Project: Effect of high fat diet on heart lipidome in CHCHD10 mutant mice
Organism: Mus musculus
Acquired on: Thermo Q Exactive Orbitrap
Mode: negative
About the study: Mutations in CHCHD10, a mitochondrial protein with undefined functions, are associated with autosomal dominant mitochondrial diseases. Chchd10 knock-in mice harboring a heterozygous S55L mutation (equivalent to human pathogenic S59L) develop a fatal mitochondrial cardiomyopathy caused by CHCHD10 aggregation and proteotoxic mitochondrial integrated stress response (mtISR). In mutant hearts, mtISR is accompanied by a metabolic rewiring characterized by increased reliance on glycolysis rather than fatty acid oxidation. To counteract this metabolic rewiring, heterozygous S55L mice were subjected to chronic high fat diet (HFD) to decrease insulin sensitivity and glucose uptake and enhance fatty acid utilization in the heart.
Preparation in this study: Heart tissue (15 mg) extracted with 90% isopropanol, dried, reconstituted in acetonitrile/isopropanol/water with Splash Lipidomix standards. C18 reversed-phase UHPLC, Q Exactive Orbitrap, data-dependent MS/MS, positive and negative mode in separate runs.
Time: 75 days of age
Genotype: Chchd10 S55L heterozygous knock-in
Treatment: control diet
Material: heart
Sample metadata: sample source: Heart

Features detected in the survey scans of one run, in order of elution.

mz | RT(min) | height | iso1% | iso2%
720.543 | 18.22 | 2.3e5 | - | -
928.593 | 18.22 | 1.8e5 | - | -
920.603 | 18.22 | 1.8e5 | - | -
1237.779 | 18.24 | 4.7e5 | 51 | -
1598.134 | 18.24 | 3.7e5 | - | -
749.602 | 18.24 | 2.0e5 | - | -
1506.086 | 18.24 | 1.5e5 | 115 | -
594.535 | 18.26 | 4.0e5 | - | -
765.565 | 18.26 | 1.7e5 | - | -
1253.052 | 18.27 | 6.4e5 | 80 | 35
1335.115 | 18.27 | 3.8e5 | 76 | -
201.397 | 18.27 | 2.9e5 | - | -
201.272 | 18.27 | 1.1e5 | - | -
1465.968 | 18.29 | 6.3e5 | - | -
715.572 | 18.29 | 5.6e5 | 43 | -
931.554 | 18.29 | 3.0e5 | - | -
1527.119 | 18.29 | 2.3e5 | - | -
1588.152 | 18.31 | 6.8e5 | 102 | -
1558.121 | 18.31 | 6.4e5 | 92 | 63
1532.106 | 18.31 | 3.9e5 | 85 | -
934.535 | 18.31 | 2.0e5 | - | -
1585.188 | 18.33 | 4.0e5 | 155 | -
771.573 | 18.33 | 4.0e5 | - | -
823.572 | 18.35 | 2.9e5 | - | -
207.257 | 18.35 | 2.4e5 | - | -
1385.132 | 18.35 | 2.4e5 | 84 | -
568.493 | 18.37 | 4.5e5 | - | -
213.901 | 18.37 | 3.5e5 | - | -
855.251 | 18.37 | 3.4e5 | 52 | -
569.498 | 18.37 | 2.8e5 | - | -
598.506 | 18.37 | 2.1e5 | - | -
213.776 | 18.37 | 1.1e5 | - | -
906.623 | 18.39 | 2.7e5 | - | -
948.595 | 18.39 | 2.3e5 | - | -
754.540 | 18.41 | 6.5e5 | 56 | -
1466.972 | 18.41 | 2.2e5 | - | -
1247.799 | 18.43 | 3.9e5 | - | -
827.629 | 18.43 | 3.8e5 | 51 | -
897.598 | 18.43 | 3.6e5 | - | -
634.882 | 18.43 | 2.0e5 | - | -
205.410 | 18.43 | 1.9e5 | - | -
591.523 | 18.45 | 4.4e5 | - | -
892.604 | 18.45 | 3.4e5 | - | -
834.530 | 18.45 | 3.2e5 | - | -
814.597 | 18.45 | 2.9e5 | - | -
1548.158 | 18.47 | 6.8e5 | 52 | -
850.561 | 18.47 | 5.8e5 | 49 | -
1520.069 | 18.47 | 5.3e5 | 57 | -
885.551 | 18.47 | 4.1e5 | - | -
791.143 | 18.47 | 3.4e5 | - | -
1540.069 | 18.47 | 2.6e5 | - | -
231.931 | 18.47 | 2.5e5 | - | -
473.282 | 18.47 | 9.5e4 | - | -
977.624 | 18.48 | 4.4e5 | 87 | -
1148.719 | 18.48 | 3.6e5 | 84 | -
790.957 | 18.48 | 3.4e5 | - | -
339.199 | 18.48 | 2.8e5 | - | -
815.566 | 18.48 | 2.3e5 | - | -
769.549 | 18.50 | 2.8e5 | - | -
977.472 | 18.50 | 2.8e5 | - | -
888.518 | 18.50 | 2.5e5 | - | -
869.602 | 18.50 | 1.1e5 | - | -
1516.071 | 18.52 | 6.6e5 | 99 | 41
1558.084 | 18.52 | 6.3e5 | - | -
1581.088 | 18.52 | 5.7e5 | - | -
920.497 | 18.52 | 4.6e5 | 50 | -
874.507 | 18.52 | 3.7e5 | 84 | -
1568.104 | 18.52 | 3.3e5 | - | -
694.995 | 18.52 | 2.8e5 | - | -
202.551 | 18.56 | 2.4e5 | - | -
1574.139 | 18.60 | 5.4e5 | 131 | -
1510.120 | 18.60 | 5.3e5 | 82 | 52
1484.106 | 18.60 | 3.7e5 | - | -
862.593 | 18.62 | 6.8e5 | 73 | -
835.609 | 18.62 | 6.2e5 | - | -
207.776 | 18.62 | 3.6e5 | - | -
873.600 | 18.62 | 3.4e5 | - | -
1563.149 | 18.62 | 2.7e5 | - | -
1590.167 | 18.64 | 6.4e5 | 95 | 48
832.230 | 18.66 | 4.2e5 | - | -
906.588 | 18.68 | 3.5e5 | - | -
882.561 | 18.68 | 3.2e5 | - | -
1564.147 | 18.68 | 3.0e5 | 85 | -
1035.574 | 18.68 | 2.9e5 | - | -
208.152 | 18.68 | 1.2e5 | - | -
829.979 | 18.69 | 6.1e5 | 67 | -
914.556 | 18.69 | 5.5e5 | 53 | -
960.553 | 18.69 | 4.6e5 | 50 | -
1562.142 | 18.69 | 4.2e5 | - | -
812.581 | 18.69 | 2.4e5 | - | -
1540.071 | 18.73 | 2.5e5 | 83 | -
763.549 | 18.75 | 4.6e5 | - | -
842.593 | 18.75 | 4.5e5 | - | -
1498.064 | 18.75 | 4.0e5 | - | -
894.617 | 18.75 | 3.5e5 | - | -
776.599 | 18.75 | 1.4e5 | - | -
1560.135 | 18.77 | 6.0e5 | 104 | -
762.548 | 18.77 | 5.5e5 | - | -
1184.724 | 18.77 | 2.0e5 | - | -
859.527 | 18.77 | 1.9e5 | - | -
888.567 | 18.79 | 2.5e5 | - | -
1476.098 | 18.79 | 1.7e5 | 84 | -
829.577 | 18.79 | 1.2e5 | - | -
780.551 | 18.81 | 3.9e5 | - | -
1466.060 | 18.81 | 3.7e5 | 86 | -
896.601 | 18.81 | 2.9e5 | - | -
840.573 | 18.81 | 2.7e5 | - | -
1556.148 | 18.81 | 1.6e5 | - | -
1509.082 | 18.81 | 1.4e5 | - | -
249.978 | 18.81 | 5.4e4 | - | -
1434.054 | 18.83 | 3.5e5 | 80 | -
1492.076 | 18.83 | 3.1e5 | 93 | -
592.528 | 18.83 | 2.6e5 | - | -
1545.103 | 18.83 | 1.3e5 | - | -
864.612 | 18.85 | 5.4e5 | 51 | -
1527.120 | 18.85 | 3.9e5 | - | -
953.623 | 18.85 | 2.6e5 | - | -
1183.721 | 18.85 | 2.3e5 | - | -
233.154 | 18.85 | 8.2e4 | - | -
1542.087 | 18.87 | 5.1e5 | 111 | -
867.632 | 18.87 | 2.0e5 | - | -
953.475 | 18.87 | 1.8e5 | - | -
766.654 | 18.89 | 5.5e5 | 46 | -
851.507 | 18.89 | 2.3e5 | - | -
215.467 | 18.89 | 7.6e4 | - | -
1556.063 | 18.90 | 4.2e5 | 128 | -
897.597 | 18.90 | 3.2e5 | - | -
1526.114 | 18.90 | 2.9e5 | - | -
1559.085 | 18.92 | 6.5e5 | - | -
767.448 | 18.92 | 4.8e5 | - | -
1544.097 | 18.92 | 3.4e5 | - | -
303.233 | 18.92 | 2.1e5 | - | -
216.216 | 18.92 | 1.9e5 | - | -
216.211 | 18.92 | 1.4e5 | - | -
896.498 | 18.94 | 5.5e5 | 39 | -
850.502 | 18.94 | 4.8e5 | - | -
948.594 | 18.94 | 4.3e5 | 73 | -
802.575 | 18.94 | 4.2e5 | - | -
860.545 | 18.94 | 3.8e5 | - | -
870.578 | 18.94 | 3.2e5 | 60 | -
864.515 | 18.94 | 2.4e5 | - | -
852.579 | 18.96 | 1.7e5 | - | -
634.881 | 18.96 | 1.5e5 | - | -
877.581 | 18.98 | 4.8e5 | - | -
815.631 | 18.98 | 4.4e5 | - | -
888.570 | 18.98 | 1.6e5 | - | -
1540.131 | 19.00 | 4.9e5 | 80 | -
803.576 | 19.00 | 2.3e5 | - | -
214.155 | 19.00 | 2.1e5 | - | -
861.547 | 19.00 | 1.7e5 | - | -
1278.814 | 19.00 | 1.4e5 | - | -
202.427 | 19.00 | 8.4e4 | - | -
848.583 | 19.02 | 5.2e5 | 37 | -
866.628 | 19.02 | 3.8e5 | - | -
858.527 | 19.02 | 3.2e5 | - | -
772.593 | 19.02 | 3.0e5 | 39 | -
1563.165 | 19.02 | 2.5e5 | - | -
900.597 | 19.02 | 1.8e5 | - | -
728.523 | 19.02 | 1.3e5 | - | -
699.518 | 19.02 | 1.3e5 | - | -
283.264 | 19.02 | 1.2e5 | - | -
326.188 | 19.02 | 6.0e4 | - | -
1233.734 | 19.04 | 6.6e5 | 89 | -
1584.936 | 19.04 | 3.7e5 | - | -
214.406 | 19.04 | 9.2e4 | - | -
814.596 | 19.06 | 4.6e5 | 42 | -
771.570 | 19.06 | 3.6e5 | - | -
1586.942 | 19.06 | 2.5e5 | - | -
821.566 | 19.06 | 2.1e5 | - | -
756.553 | 19.08 | 2.6e5 | 50 | -
1566.150 | 19.10 | 2.4e5 | 103 | -
1532.067 | 19.10 | 1.4e5 | - | -
1460.072 | 19.10 | 1.4e5 | - | -
894.621 | 19.12 | 4.3e5 | 51 | -
806.536 | 19.12 | 3.5e5 | - | -
890.469 | 19.12 | 1.9e5 | - | -
1133.705 | 19.12 | 1.5e5 | - | -
1516.134 | 19.13 | 3.7e5 | - | -
841.644 | 19.13 | 1.6e5 | - | -
872.498 | 19.15 | 5.3e5 | 39 | -
742.005 | 19.15 | 4.9e5 | - | -
826.499 | 19.15 | 4.8e5 | - | -
744.615 | 19.15 | 2.8e5 | - | -
651.502 | 19.15 | 2.8e5 | - | -
929.622 | 19.15 | 2.7e5 | - | -
1562.146 | 19.15 | 2.1e5 | - | -
567.510 | 19.15 | 1.9e5 | - | -
878.516 | 19.15 | 1.9e5 | - | -
1503.113 | 19.15 | 1.9e5 | - | -
747.517 | 19.15 | 1.8e5 | - | -
1461.076 | 19.15 | 6.9e4 | - | -
1548.099 | 19.17 | 5.4e5 | 118 | -
1210.740 | 19.17 | 4.6e5 | - | -
743.059 | 19.17 | 4.2e5 | - | -
929.476 | 19.17 | 2.3e5 | - | -
840.513 | 19.17 | 2.2e5 | - | -
1366.980 | 19.17 | 2.1e5 | - | -
1586.152 | 19.17 | 2.0e5 | - | -
1492.077 | 19.17 | 1.6e5 | - | -
822.565 | 19.17 | 1.5e5 | - | -
